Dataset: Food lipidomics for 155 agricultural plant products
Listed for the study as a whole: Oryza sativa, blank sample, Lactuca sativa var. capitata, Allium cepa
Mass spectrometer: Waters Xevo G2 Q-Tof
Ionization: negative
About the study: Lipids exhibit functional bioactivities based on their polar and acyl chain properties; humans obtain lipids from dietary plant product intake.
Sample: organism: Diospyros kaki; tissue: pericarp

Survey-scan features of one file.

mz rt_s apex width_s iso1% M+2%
780.453 330 1.6e2 3 - -
527.411 330 5.1e2 3 - -
322.714 330 3.1e2 5 - -
1000.752 330 2.8e2 5 - -
698.489 330 1.3e2 5 - -
673.487 330 1.6e2 2 - -
243.897 330 1.3e2 2 - -
322.724 331 1.9e2 2 - -
810.604 331 4.2e2 5 - -
955.676 331 3.6e2 2 - -
954.667 331 3.1e2 6 - -
1001.749 331 3.7e2 3 - -
1072.734 331 3.3e2 3 - -
320.712 331 3.0e2 1 - -
799.601 331 4.0e2 2 - -
671.471 331 3.4e2 3 - -
144.881 331 2.6e2 3 - -
106.040 331 2.0e2 3 - -
941.712 331 1.9e2 4 - -
157.932 332 1.2e2 3 - -
1088.715 332 1.8e2 2 - -
1037.535 332 1.5e2 3 - -
699.491 332 2.7e2 5 - -
1061.670 332 2.0e2 2 - -
558.468 333 2.3e2 7 - -
144.874 333 2.0e2 4 - -
880.637 333 2.2e2 3 - -
694.445 334 1.4e2 7 - -
599.424 334 3.4e2 3 - -
711.316 334 2.9e2 4 - -
159.975 335 2.4e2 6 - -
299.198 335 2.3e2 4 - -
711.295 335 1.8e2 6 - -
645.446 335 1.6e2 4 - -
840.575 335 1.2e2 5 - -
107.026 335 2.2e2 4 - -
101.935 336 3.0e2 4 - -
116.930 336 1.0e2 6 - -
692.286 336 4.0e2 5 - -
671.469 336 3.8e2 3 - -
